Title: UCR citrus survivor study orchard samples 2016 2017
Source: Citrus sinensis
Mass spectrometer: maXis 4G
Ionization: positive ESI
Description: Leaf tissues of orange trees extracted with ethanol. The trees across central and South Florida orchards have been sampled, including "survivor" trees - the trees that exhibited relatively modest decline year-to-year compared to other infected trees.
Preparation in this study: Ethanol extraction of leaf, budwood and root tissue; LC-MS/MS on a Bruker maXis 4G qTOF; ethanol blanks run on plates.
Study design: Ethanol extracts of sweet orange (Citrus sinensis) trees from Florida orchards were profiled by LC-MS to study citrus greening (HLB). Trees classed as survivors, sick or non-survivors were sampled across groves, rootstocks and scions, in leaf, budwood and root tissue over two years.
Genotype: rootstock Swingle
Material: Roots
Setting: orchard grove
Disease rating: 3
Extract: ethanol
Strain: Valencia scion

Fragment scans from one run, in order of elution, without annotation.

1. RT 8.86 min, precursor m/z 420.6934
MZ = 387.114 | rel = 3
MZ = 400.181 | rel = 15
MZ = 400.690 | rel = 3
MZ = 409.187 | rel = 100
MZ = 409.403 | rel = 3
MZ = 409.687 | rel = 47
MZ = 410.190 | rel = 13
MZ = 418.190 | rel = 20
MZ = 418.692 | rel = 10
MZ = 419.165 | rel = 6
MZ = 420.695 | rel = 7

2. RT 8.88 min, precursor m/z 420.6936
MZ = 381.152 | rel = 3
MZ = 394.172 | rel = 5
MZ = 400.183 | rel = 11
MZ = 409.185 | rel = 100
MZ = 409.686 | rel = 40
MZ = 410.191 | rel = 13
MZ = 418.189 | rel = 25
MZ = 418.693 | rel = 13
MZ = 419.162 | rel = 5

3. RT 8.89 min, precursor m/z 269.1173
MZ = 84.080 | rel = 10
MZ = 102.051 | rel = 12
MZ = 128.999 | rel = 10
MZ = 139.981 | rel = 10
MZ = 159.042 | rel = 13
MZ = 167.053 | rel = 17
MZ = 173.064 | rel = 11
MZ = 174.062 | rel = 15
MZ = 177.043 | rel = 13
MZ = 186.059 | rel = 10
MZ = 190.060 | rel = 12
MZ = 194.080 | rel = 12
MZ = 198.059 | rel = 14
MZ = 199.072 | rel = 13
MZ = 205.083 | rel = 11
MZ = 207.049 | rel = 10
MZ = 207.068 | rel = 12
MZ = 208.067 | rel = 13
MZ = 210.077 | rel = 12
MZ = 219.084 | rel = 27
MZ = 219.122 | rel = 10
MZ = 223.080 | rel = 10
MZ = 228.091 | rel = 100
MZ = 237.094 | rel = 46
MZ = 243.912 | rel = 14
MZ = 248.776 | rel = 10
MZ = 249.108 | rel = 32
MZ = 251.112 | rel = 19
MZ = 257.084 | rel = 15
MZ = 258.108 | rel = 23
MZ = 259.064 | rel = 10
MZ = 260.110 | rel = 44
MZ = 266.946 | rel = 12

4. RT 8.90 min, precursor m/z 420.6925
MZ = 105.025 | rel = 12
MZ = 108.875 | rel = 15
MZ = 117.073 | rel = 13
MZ = 139.996 | rel = 11
MZ = 155.989 | rel = 11
MZ = 159.032 | rel = 11
MZ = 181.087 | rel = 12
MZ = 233.075 | rel = 10
MZ = 250.861 | rel = 15
MZ = 251.180 | rel = 14
MZ = 253.190 | rel = 12
MZ = 272.895 | rel = 12
MZ = 285.086 | rel = 12
MZ = 299.058 | rel = 11
MZ = 325.124 | rel = 14
MZ = 337.209 | rel = 20
MZ = 338.849 | rel = 16
MZ = 359.068 | rel = 14
MZ = 363.079 | rel = 10
MZ = 366.146 | rel = 15
MZ = 372.109 | rel = 12
MZ = 377.045 | rel = 11
MZ = 382.853 | rel = 21
MZ = 389.217 | rel = 12
MZ = 391.141 | rel = 12
MZ = 399.198 | rel = 11
MZ = 409.127 | rel = 27
MZ = 409.182 | rel = 100
MZ = 409.444 | rel = 16
MZ = 409.684 | rel = 85
MZ = 410.193 | rel = 14
MZ = 418.189 | rel = 62
MZ = 418.252 | rel = 13
MZ = 418.444 | rel = 14
MZ = 418.686 | rel = 23
MZ = 419.161 | rel = 39

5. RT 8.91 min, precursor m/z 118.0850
MZ = 96.995 | rel = 4
MZ = 106.997 | rel = 10
MZ = 118.086 | rel = 100

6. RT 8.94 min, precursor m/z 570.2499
MZ = 158.069 | rel = 2
MZ = 219.948 | rel = 1
MZ = 228.066 | rel = 1
MZ = 229.087 | rel = 3
MZ = 240.072 | rel = 3
MZ = 244.065 | rel = 2
MZ = 256.063 | rel = 2
MZ = 257.064 | rel = 1
MZ = 258.075 | rel = 3
MZ = 268.063 | rel = 3
MZ = 269.062 | rel = 1
MZ = 270.084 | rel = 1
MZ = 272.058 | rel = 1
MZ = 282.076 | rel = 1
MZ = 283.079 | rel = 2
MZ = 284.056 | rel = 2
MZ = 286.071 | rel = 5
MZ = 294.073 | rel = 1
MZ = 298.068 | rel = 2
MZ = 326.100 | rel = 1
MZ = 326.137 | rel = 27
MZ = 327.146 | rel = 3
MZ = 328.139 | rel = 2
MZ = 340.124 | rel = 2
MZ = 343.232 | rel = 2
MZ = 345.240 | rel = 2
MZ = 354.134 | rel = 27
MZ = 355.136 | rel = 2
MZ = 356.145 | rel = 2
MZ = 484.174 | rel = 1
MZ = 502.181 | rel = 3
MZ = 521.200 | rel = 1
MZ = 523.228 | rel = 1
MZ = 552.232 | rel = 1
MZ = 568.241 | rel = 3
MZ = 570.248 | rel = 100

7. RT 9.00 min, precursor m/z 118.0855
MZ = 116.975 | rel = 6
MZ = 117.958 | rel = 8
MZ = 118.086 | rel = 100

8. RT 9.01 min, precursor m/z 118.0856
MZ = 76.934 | rel = 4
MZ = 84.961 | rel = 6
MZ = 118.084 | rel = 100

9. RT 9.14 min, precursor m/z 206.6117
MZ = 79.053 | rel = 4
MZ = 83.084 | rel = 4
MZ = 93.069 | rel = 7
MZ = 95.085 | rel = 3
MZ = 108.090 | rel = 3
MZ = 110.977 | rel = 6
MZ = 127.011 | rel = 4
MZ = 128.986 | rel = 8
MZ = 129.985 | rel = 3
MZ = 131.085 | rel = 4
MZ = 133.029 | rel = 3
MZ = 134.066 | rel = 4
MZ = 135.113 | rel = 3
MZ = 140.066 | rel = 4
MZ = 146.992 | rel = 7
MZ = 151.101 | rel = 7
MZ = 161.109 | rel = 5
MZ = 162.005 | rel = 5
MZ = 164.101 | rel = 14
MZ = 167.015 | rel = 4
MZ = 172.104 | rel = 6
MZ = 173.102 | rel = 3
MZ = 181.085 | rel = 7
MZ = 181.107 | rel = 9
MZ = 183.105 | rel = 4
MZ = 185.016 | rel = 5
MZ = 186.097 | rel = 4
MZ = 191.116 | rel = 5
MZ = 195.104 | rel = 56
MZ = 195.187 | rel = 3
MZ = 201.080 | rel = 4
MZ = 201.992 | rel = 4
MZ = 204.057 | rel = 5
MZ = 204.108 | rel = 100

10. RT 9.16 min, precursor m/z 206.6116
MZ = 81.069 | rel = 3
MZ = 84.963 | rel = 4
MZ = 93.063 | rel = 5
MZ = 107.084 | rel = 4
MZ = 110.974 | rel = 7
MZ = 125.985 | rel = 9
MZ = 130.082 | rel = 5
MZ = 135.113 | rel = 3
MZ = 145.099 | rel = 5
MZ = 149.003 | rel = 4
MZ = 150.102 | rel = 4
MZ = 159.107 | rel = 4
MZ = 163.108 | rel = 4
MZ = 166.046 | rel = 3
MZ = 172.102 | rel = 4
MZ = 173.013 | rel = 4
MZ = 173.108 | rel = 5
MZ = 174.100 | rel = 8
MZ = 179.039 | rel = 3
MZ = 181.106 | rel = 5
MZ = 186.098 | rel = 11
MZ = 188.041 | rel = 5
MZ = 191.050 | rel = 4
MZ = 195.103 | rel = 56
MZ = 203.062 | rel = 4
MZ = 204.110 | rel = 100
MZ = 204.768 | rel = 3

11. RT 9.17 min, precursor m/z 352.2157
MZ = 83.049 | rel = 5
MZ = 91.053 | rel = 4
MZ = 95.086 | rel = 12
MZ = 96.084 | rel = 4
MZ = 109.098 | rel = 5
MZ = 128.987 | rel = 4
MZ = 131.088 | rel = 5
MZ = 138.135 | rel = 4
MZ = 141.027 | rel = 5
MZ = 144.091 | rel = 5
MZ = 156.096 | rel = 4
MZ = 164.104 | rel = 9
MZ = 172.104 | rel = 8
MZ = 180.007 | rel = 4
MZ = 186.100 | rel = 4
MZ = 195.074 | rel = 6
MZ = 195.105 | rel = 17
MZ = 203.137 | rel = 6
MZ = 204.065 | rel = 6
MZ = 204.108 | rel = 28
MZ = 205.861 | rel = 6
MZ = 211.830 | rel = 5
MZ = 242.963 | rel = 5
MZ = 244.876 | rel = 7
MZ = 283.906 | rel = 6
MZ = 300.127 | rel = 4
MZ = 315.182 | rel = 6
MZ = 316.229 | rel = 5
MZ = 319.186 | rel = 11
MZ = 320.197 | rel = 5
MZ = 323.200 | rel = 5
MZ = 329.178 | rel = 9
MZ = 333.241 | rel = 10
MZ = 341.980 | rel = 5
MZ = 350.262 | rel = 6
MZ = 352.216 | rel = 100

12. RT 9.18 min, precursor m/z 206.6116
MZ = 80.057 | rel = 8
MZ = 84.960 | rel = 16
MZ = 93.067 | rel = 8
MZ = 100.990 | rel = 8
MZ = 105.045 | rel = 6
MZ = 107.072 | rel = 9
MZ = 109.095 | rel = 10
MZ = 110.975 | rel = 7
MZ = 121.078 | rel = 6
MZ = 124.990 | rel = 8
MZ = 125.989 | rel = 13
MZ = 133.024 | rel = 12
MZ = 141.020 | rel = 6
MZ = 143.996 | rel = 25
MZ = 144.999 | rel = 8
MZ = 146.996 | rel = 8
MZ = 148.082 | rel = 5
MZ = 149.007 | rel = 7
MZ = 152.977 | rel = 6
MZ = 153.078 | rel = 10
MZ = 154.084 | rel = 11
MZ = 158.106 | rel = 7
MZ = 162.010 | rel = 8
MZ = 164.034 | rel = 9
MZ = 165.111 | rel = 8
MZ = 170.043 | rel = 11
MZ = 172.097 | rel = 7
MZ = 186.107 | rel = 8
MZ = 195.068 | rel = 7
MZ = 195.101 | rel = 32
MZ = 196.022 | rel = 8
MZ = 198.925 | rel = 11
MZ = 199.056 | rel = 6
MZ = 203.063 | rel = 15
MZ = 204.109 | rel = 100
MZ = 205.111 | rel = 9

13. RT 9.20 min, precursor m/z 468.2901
MZ = 98.067 | rel = 5
MZ = 134.057 | rel = 7
MZ = 159.104 | rel = 5
MZ = 168.077 | rel = 12
MZ = 174.126 | rel = 10
MZ = 180.082 | rel = 15
MZ = 181.087 | rel = 38
MZ = 182.095 | rel = 15
MZ = 184.103 | rel = 5
MZ = 185.117 | rel = 6
MZ = 187.075 | rel = 4
MZ = 194.096 | rel = 4
MZ = 196.112 | rel = 67
MZ = 197.114 | rel = 12
MZ = 203.068 | rel = 5
MZ = 206.094 | rel = 4
MZ = 208.107 | rel = 4
MZ = 222.130 | rel = 4
MZ = 229.087 | rel = 8
MZ = 241.123 | rel = 9
MZ = 250.160 | rel = 10
MZ = 252.175 | rel = 100
MZ = 253.175 | rel = 25
MZ = 262.161 | rel = 7
MZ = 282.891 | rel = 4
MZ = 300.868 | rel = 5
MZ = 330.157 | rel = 5
MZ = 346.194 | rel = 6
MZ = 355.191 | rel = 4
MZ = 356.163 | rel = 5
MZ = 408.256 | rel = 9
MZ = 412.226 | rel = 59
MZ = 413.228 | rel = 13
MZ = 414.233 | rel = 6
MZ = 466.273 | rel = 5
MZ = 468.291 | rel = 94

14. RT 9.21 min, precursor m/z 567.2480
MZ = 233.120 | rel = 7
MZ = 234.128 | rel = 13
MZ = 244.060 | rel = 44
MZ = 245.061 | rel = 4
MZ = 248.144 | rel = 9
MZ = 249.162 | rel = 4
MZ = 250.159 | rel = 30
MZ = 251.165 | rel = 9
MZ = 258.072 | rel = 4
MZ = 272.056 | rel = 100
MZ = 273.057 | rel = 16
MZ = 274.070 | rel = 15
MZ = 338.096 | rel = 9
MZ = 521.208 | rel = 58
MZ = 522.211 | rel = 14
MZ = 523.206 | rel = 3
MZ = 567.248 | rel = 59

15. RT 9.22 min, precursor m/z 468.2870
MZ = 115.055 | rel = 5
MZ = 123.115 | rel = 5
MZ = 144.081 | rel = 5
MZ = 157.087 | rel = 7
MZ = 181.088 | rel = 6
MZ = 183.036 | rel = 8
MZ = 187.072 | rel = 5
MZ = 196.110 | rel = 12
MZ = 201.084 | rel = 7
MZ = 220.116 | rel = 7
MZ = 234.130 | rel = 9
MZ = 235.134 | rel = 14
MZ = 246.112 | rel = 5
MZ = 250.028 | rel = 6
MZ = 250.160 | rel = 47
MZ = 251.164 | rel = 7
MZ = 252.174 | rel = 34
MZ = 255.097 | rel = 5
MZ = 257.150 | rel = 6
MZ = 308.172 | rel = 20
MZ = 316.207 | rel = 5
MZ = 331.889 | rel = 8
MZ = 338.094 | rel = 5
MZ = 342.133 | rel = 5
MZ = 344.150 | rel = 5
MZ = 351.176 | rel = 5
MZ = 363.272 | rel = 6
MZ = 368.169 | rel = 5
MZ = 408.176 | rel = 7
MZ = 408.250 | rel = 22
MZ = 412.181 | rel = 6
MZ = 412.230 | rel = 7
MZ = 449.278 | rel = 5
MZ = 458.128 | rel = 7
MZ = 466.274 | rel = 100
MZ = 468.284 | rel = 18

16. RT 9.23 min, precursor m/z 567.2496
MZ = 135.047 | rel = 6
MZ = 199.027 | rel = 6
MZ = 210.098 | rel = 6
MZ = 218.096 | rel = 13
MZ = 219.106 | rel = 7
MZ = 233.109 | rel = 6
MZ = 234.128 | rel = 14
MZ = 244.059 | rel = 48
MZ = 248.139 | rel = 13
MZ = 250.158 | rel = 42
MZ = 251.163 | rel = 15
MZ = 255.906 | rel = 7
MZ = 256.063 | rel = 12
MZ = 257.067 | rel = 6
MZ = 258.006 | rel = 6
MZ = 270.091 | rel = 6
MZ = 271.233 | rel = 6
MZ = 272.052 | rel = 95
MZ = 273.060 | rel = 16
MZ = 274.069 | rel = 23
MZ = 303.062 | rel = 6
MZ = 338.108 | rel = 30
MZ = 339.109 | rel = 6
MZ = 351.873 | rel = 9
MZ = 396.010 | rel = 8
MZ = 438.149 | rel = 9
MZ = 473.875 | rel = 7
MZ = 500.778 | rel = 8
MZ = 505.273 | rel = 6
MZ = 521.208 | rel = 92
MZ = 522.206 | rel = 26
MZ = 523.231 | rel = 10
MZ = 533.791 | rel = 8
MZ = 540.942 | rel = 6
MZ = 565.258 | rel = 7
MZ = 567.251 | rel = 100

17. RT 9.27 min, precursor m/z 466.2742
MZ = 83.061 | rel = 18
MZ = 190.967 | rel = 10
MZ = 196.118 | rel = 10
MZ = 222.139 | rel = 10
MZ = 228.087 | rel = 8
MZ = 242.215 | rel = 8
MZ = 250.160 | rel = 100
MZ = 251.158 | rel = 8
MZ = 253.176 | rel = 10
MZ = 254.922 | rel = 9
MZ = 282.250 | rel = 8
MZ = 283.896 | rel = 8
MZ = 286.024 | rel = 11
MZ = 286.085 | rel = 9
MZ = 311.187 | rel = 14
MZ = 313.147 | rel = 9
MZ = 327.093 | rel = 8
MZ = 341.076 | rel = 10
MZ = 350.989 | rel = 8
MZ = 359.370 | rel = 10
MZ = 360.879 | rel = 10
MZ = 377.152 | rel = 8
MZ = 386.828 | rel = 9
MZ = 403.188 | rel = 9
MZ = 404.183 | rel = 10
MZ = 408.177 | rel = 15
MZ = 410.724 | rel = 8
MZ = 414.182 | rel = 12
MZ = 415.084 | rel = 10
MZ = 416.115 | rel = 14
MZ = 425.752 | rel = 10
MZ = 434.137 | rel = 9
MZ = 447.328 | rel = 9
MZ = 463.686 | rel = 9
MZ = 464.765 | rel = 9
MZ = 466.274 | rel = 77

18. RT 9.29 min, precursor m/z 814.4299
MZ = 132.046 | rel = 3
MZ = 146.060 | rel = 5
MZ = 242.118 | rel = 11
MZ = 264.100 | rel = 12
MZ = 335.125 | rel = 10
MZ = 366.168 | rel = 26
MZ = 367.174 | rel = 4
MZ = 403.185 | rel = 9
MZ = 434.228 | rel = 100
MZ = 435.234 | rel = 25
MZ = 436.236 | rel = 4

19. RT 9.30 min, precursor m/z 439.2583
MZ = 203.033 | rel = 3
MZ = 271.094 | rel = 4
MZ = 285.083 | rel = 3
MZ = 313.145 | rel = 10
MZ = 326.103 | rel = 4
MZ = 332.118 | rel = 26
MZ = 332.333 | rel = 4
MZ = 333.119 | rel = 8
MZ = 335.112 | rel = 5
MZ = 341.122 | rel = 100
MZ = 342.129 | rel = 17
MZ = 350.129 | rel = 60
MZ = 351.129 | rel = 6
MZ = 353.134 | rel = 4
MZ = 366.145 | rel = 5
MZ = 375.155 | rel = 12
MZ = 375.652 | rel = 7
MZ = 384.159 | rel = 6
MZ = 387.109 | rel = 9
MZ = 405.120 | rel = 3

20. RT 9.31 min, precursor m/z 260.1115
MZ = 139.986 | rel = 26
MZ = 146.998 | rel = 24
MZ = 169.143 | rel = 20
MZ = 171.078 | rel = 24
MZ = 175.030 | rel = 16
MZ = 177.054 | rel = 21
MZ = 181.058 | rel = 31
MZ = 183.014 | rel = 19
MZ = 187.037 | rel = 18
MZ = 189.053 | rel = 30
MZ = 194.057 | rel = 22
MZ = 200.063 | rel = 17
MZ = 201.057 | rel = 46
MZ = 202.057 | rel = 21
MZ = 203.032 | rel = 33
MZ = 203.072 | rel = 40
MZ = 205.049 | rel = 51
MZ = 206.074 | rel = 23
MZ = 207.010 | rel = 16
MZ = 212.064 | rel = 22
MZ = 213.058 | rel = 40
MZ = 215.076 | rel = 54
MZ = 215.131 | rel = 16
MZ = 217.049 | rel = 56
MZ = 217.085 | rel = 22
MZ = 218.046 | rel = 16
MZ = 223.078 | rel = 17
MZ = 224.072 | rel = 22
MZ = 226.076 | rel = 17
MZ = 227.071 | rel = 84
MZ = 228.878 | rel = 23
MZ = 229.049 | rel = 100
MZ = 230.054 | rel = 30
MZ = 231.106 | rel = 28
MZ = 244.072 | rel = 17
MZ = 258.279 | rel = 27

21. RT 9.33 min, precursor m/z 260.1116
MZ = 85.103 | rel = 19
MZ = 110.978 | rel = 26
MZ = 116.973 | rel = 22
MZ = 134.010 | rel = 20
MZ = 157.024 | rel = 18
MZ = 161.063 | rel = 16
MZ = 166.048 | rel = 18
MZ = 182.035 | rel = 16
MZ = 185.018 | rel = 19
MZ = 189.052 | rel = 51
MZ = 189.089 | rel = 17
MZ = 190.980 | rel = 15
MZ = 193.058 | rel = 21
MZ = 201.055 | rel = 33
MZ = 202.045 | rel = 22
MZ = 203.017 | rel = 29
MZ = 203.035 | rel = 33
MZ = 203.067 | rel = 43
MZ = 205.051 | rel = 57
MZ = 212.072 | rel = 28
MZ = 213.057 | rel = 100
MZ = 213.095 | rel = 17
MZ = 214.046 | rel = 26
MZ = 215.072 | rel = 25
MZ = 216.085 | rel = 15
MZ = 217.049 | rel = 44
MZ = 221.013 | rel = 14
MZ = 221.077 | rel = 19
MZ = 226.070 | rel = 15
MZ = 227.067 | rel = 39
MZ = 229.047 | rel = 99
MZ = 229.096 | rel = 22
MZ = 230.053 | rel = 48
MZ = 244.077 | rel = 31
MZ = 257.082 | rel = 15

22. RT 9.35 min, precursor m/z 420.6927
MZ = 313.141 | rel = 5
MZ = 332.117 | rel = 36
MZ = 333.124 | rel = 3
MZ = 341.123 | rel = 100
MZ = 342.127 | rel = 6
MZ = 343.121 | rel = 3
MZ = 350.128 | rel = 29
MZ = 351.127 | rel = 4
MZ = 359.132 | rel = 6
MZ = 362.134 | rel = 4
MZ = 387.108 | rel = 3
MZ = 419.164 | rel = 5

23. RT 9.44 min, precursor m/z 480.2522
MZ = 76.018 | rel = 4
MZ = 101.069 | rel = 11
MZ = 149.089 | rel = 3
MZ = 156.984 | rel = 3
MZ = 177.113 | rel = 7
MZ = 181.088 | rel = 22
MZ = 182.092 | rel = 9
MZ = 183.107 | rel = 7
MZ = 196.082 | rel = 6
MZ = 196.112 | rel = 22
MZ = 197.108 | rel = 6
MZ = 206.099 | rel = 3
MZ = 226.066 | rel = 3
MZ = 228.180 | rel = 3
MZ = 231.012 | rel = 4
MZ = 234.132 | rel = 5
MZ = 237.157 | rel = 7
MZ = 250.154 | rel = 8
MZ = 252.173 | rel = 100
MZ = 253.179 | rel = 26
MZ = 262.161 | rel = 4
MZ = 263.039 | rel = 4
MZ = 318.221 | rel = 6
MZ = 337.091 | rel = 5
MZ = 339.115 | rel = 4
MZ = 339.235 | rel = 4
MZ = 354.112 | rel = 9
MZ = 355.222 | rel = 4
MZ = 356.135 | rel = 6
MZ = 398.689 | rel = 3
MZ = 406.144 | rel = 4
MZ = 424.188 | rel = 31
MZ = 425.188 | rel = 7
MZ = 427.283 | rel = 4
MZ = 468.148 | rel = 4
MZ = 480.252 | rel = 33

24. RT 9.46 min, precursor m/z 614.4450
MZ = 83.046 | rel = 4
MZ = 93.070 | rel = 4
MZ = 100.075 | rel = 4
MZ = 161.131 | rel = 4
MZ = 171.116 | rel = 5
MZ = 184.117 | rel = 3
MZ = 217.152 | rel = 4
MZ = 221.123 | rel = 3
MZ = 225.273 | rel = 3
MZ = 230.084 | rel = 3
MZ = 241.196 | rel = 4
MZ = 280.132 | rel = 3
MZ = 284.993 | rel = 3
MZ = 286.251 | rel = 4
MZ = 290.153 | rel = 3
MZ = 295.236 | rel = 6
MZ = 310.269 | rel = 3
MZ = 311.086 | rel = 3
MZ = 317.089 | rel = 4
MZ = 317.169 | rel = 6
MZ = 339.109 | rel = 3
MZ = 340.117 | rel = 12
MZ = 381.203 | rel = 3
MZ = 399.195 | rel = 4
MZ = 403.186 | rel = 4
MZ = 424.791 | rel = 3
MZ = 437.318 | rel = 3
MZ = 443.804 | rel = 4
MZ = 453.810 | rel = 3
MZ = 482.769 | rel = 3
MZ = 505.775 | rel = 3
MZ = 520.358 | rel = 3
MZ = 521.415 | rel = 4
MZ = 552.793 | rel = 3
MZ = 576.054 | rel = 3
MZ = 614.441 | rel = 100

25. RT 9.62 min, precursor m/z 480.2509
MZ = 142.062 | rel = 9
MZ = 168.088 | rel = 8
MZ = 178.076 | rel = 6
MZ = 181.090 | rel = 25
MZ = 183.095 | rel = 7
MZ = 184.117 | rel = 8
MZ = 196.111 | rel = 51
MZ = 197.115 | rel = 19
MZ = 208.110 | rel = 6
MZ = 213.057 | rel = 9
MZ = 226.161 | rel = 14
MZ = 228.896 | rel = 7
MZ = 229.167 | rel = 7
MZ = 247.107 | rel = 8
MZ = 250.159 | rel = 13
MZ = 251.068 | rel = 16
MZ = 252.141 | rel = 14
MZ = 252.176 | rel = 100
MZ = 253.176 | rel = 30
MZ = 269.094 | rel = 12
MZ = 318.223 | rel = 13
MZ = 329.862 | rel = 7
MZ = 340.134 | rel = 10
MZ = 353.310 | rel = 8
MZ = 356.124 | rel = 8
MZ = 368.127 | rel = 9
MZ = 394.236 | rel = 6
MZ = 395.841 | rel = 6
MZ = 399.867 | rel = 7
MZ = 412.875 | rel = 7
MZ = 419.667 | rel = 8
MZ = 424.189 | rel = 78
MZ = 425.199 | rel = 22
MZ = 426.184 | rel = 7
MZ = 445.141 | rel = 8
MZ = 480.252 | rel = 72

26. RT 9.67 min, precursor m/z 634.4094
MZ = 121.102 | rel = 7
MZ = 167.074 | rel = 4
MZ = 168.080 | rel = 20
MZ = 169.084 | rel = 10
MZ = 180.082 | rel = 9
MZ = 181.088 | rel = 42
MZ = 182.092 | rel = 6
MZ = 183.101 | rel = 5
MZ = 184.115 | rel = 6
MZ = 194.102 | rel = 7
MZ = 196.075 | rel = 4
MZ = 196.112 | rel = 100
MZ = 197.113 | rel = 13
MZ = 219.104 | rel = 4
MZ = 224.107 | rel = 14
MZ = 225.119 | rel = 5
MZ = 226.121 | rel = 14
MZ = 232.108 | rel = 6
MZ = 233.117 | rel = 6
MZ = 233.157 | rel = 4
MZ = 236.145 | rel = 10
MZ = 237.114 | rel = 7
MZ = 238.160 | rel = 31
MZ = 239.164 | rel = 7
MZ = 248.146 | rel = 8
MZ = 251.128 | rel = 4
MZ = 266.153 | rel = 96
MZ = 267.158 | rel = 27
MZ = 284.164 | rel = 42
MZ = 285.168 | rel = 11
MZ = 286.163 | rel = 4
MZ = 302.177 | rel = 3
MZ = 338.114 | rel = 5
MZ = 530.230 | rel = 4
MZ = 550.749 | rel = 4
MZ = 616.391 | rel = 3

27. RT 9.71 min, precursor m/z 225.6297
MZ = 95.087 | rel = 6
MZ = 107.084 | rel = 10
MZ = 121.096 | rel = 5
MZ = 128.991 | rel = 6
MZ = 131.004 | rel = 7
MZ = 131.052 | rel = 4
MZ = 133.105 | rel = 6
MZ = 138.135 | rel = 4
MZ = 139.981 | rel = 7
MZ = 143.956 | rel = 5
MZ = 146.993 | rel = 5
MZ = 149.136 | rel = 6
MZ = 164.110 | rel = 6
MZ = 165.071 | rel = 7
MZ = 178.100 | rel = 6
MZ = 178.961 | rel = 7
MZ = 179.035 | rel = 5
MZ = 181.823 | rel = 8
MZ = 182.105 | rel = 7
MZ = 183.124 | rel = 10
MZ = 184.208 | rel = 5
MZ = 184.986 | rel = 4
MZ = 187.037 | rel = 7
MZ = 192.917 | rel = 4
MZ = 194.049 | rel = 6
MZ = 194.108 | rel = 8
MZ = 196.110 | rel = 41
MZ = 202.013 | rel = 9
MZ = 204.964 | rel = 5
MZ = 205.116 | rel = 100
MZ = 212.152 | rel = 10
MZ = 213.054 | rel = 5
MZ = 214.121 | rel = 47
MZ = 223.128 | rel = 13

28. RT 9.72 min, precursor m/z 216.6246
MZ = 79.052 | rel = 20
MZ = 81.069 | rel = 15
MZ = 117.982 | rel = 9
MZ = 145.016 | rel = 8
MZ = 151.936 | rel = 9
MZ = 153.932 | rel = 10
MZ = 155.061 | rel = 10
MZ = 159.120 | rel = 10
MZ = 161.010 | rel = 8
MZ = 162.099 | rel = 10
MZ = 166.005 | rel = 7
MZ = 170.029 | rel = 12
MZ = 174.121 | rel = 8
MZ = 174.955 | rel = 8
MZ = 176.938 | rel = 9
MZ = 180.092 | rel = 10
MZ = 182.123 | rel = 15
MZ = 183.119 | rel = 9
MZ = 188.012 | rel = 7
MZ = 190.167 | rel = 10
MZ = 191.122 | rel = 8
MZ = 193.058 | rel = 23
MZ = 193.118 | rel = 7
MZ = 194.959 | rel = 9
MZ = 195.040 | rel = 7
MZ = 196.112 | rel = 16
MZ = 199.089 | rel = 9
MZ = 204.092 | rel = 19
MZ = 205.067 | rel = 8
MZ = 205.087 | rel = 9
MZ = 205.117 | rel = 100
MZ = 206.075 | rel = 9
MZ = 207.118 | rel = 12
MZ = 210.923 | rel = 7
MZ = 214.080 | rel = 8
MZ = 214.124 | rel = 55

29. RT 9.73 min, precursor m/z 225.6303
MZ = 81.068 | rel = 3
MZ = 90.978 | rel = 10
MZ = 107.085 | rel = 9
MZ = 109.102 | rel = 5
MZ = 110.975 | rel = 4
MZ = 123.047 | rel = 4
MZ = 123.113 | rel = 5
MZ = 127.155 | rel = 6
MZ = 133.064 | rel = 4
MZ = 133.096 | rel = 4
MZ = 135.092 | rel = 3
MZ = 138.931 | rel = 7
MZ = 143.002 | rel = 4
MZ = 143.996 | rel = 4
MZ = 145.947 | rel = 6
MZ = 181.195 | rel = 4
MZ = 182.089 | rel = 3
MZ = 184.112 | rel = 6
MZ = 184.939 | rel = 4
MZ = 185.031 | rel = 7
MZ = 187.106 | rel = 5
MZ = 191.076 | rel = 3
MZ = 193.114 | rel = 4
MZ = 196.109 | rel = 9
MZ = 200.964 | rel = 5
MZ = 205.044 | rel = 4
MZ = 205.116 | rel = 100
MZ = 205.839 | rel = 4
MZ = 208.811 | rel = 6
MZ = 210.928 | rel = 4
MZ = 213.057 | rel = 4
MZ = 213.940 | rel = 4
MZ = 214.121 | rel = 100
MZ = 215.123 | rel = 4
MZ = 219.088 | rel = 5
MZ = 223.103 | rel = 4

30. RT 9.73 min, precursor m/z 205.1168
MZ = 79.053 | rel = 20
MZ = 95.063 | rel = 10
MZ = 95.081 | rel = 7
MZ = 110.976 | rel = 6
MZ = 111.112 | rel = 8
MZ = 123.951 | rel = 9
MZ = 127.001 | rel = 8
MZ = 131.086 | rel = 10
MZ = 134.108 | rel = 6
MZ = 134.965 | rel = 7
MZ = 135.060 | rel = 13
MZ = 141.021 | rel = 8
MZ = 142.029 | rel = 8
MZ = 143.000 | rel = 12
MZ = 161.036 | rel = 8
MZ = 162.912 | rel = 10
MZ = 163.075 | rel = 9
MZ = 165.180 | rel = 16
MZ = 174.119 | rel = 32
MZ = 182.118 | rel = 13
MZ = 196.111 | rel = 17
MZ = 201.062 | rel = 8
MZ = 202.062 | rel = 10
MZ = 205.118 | rel = 100
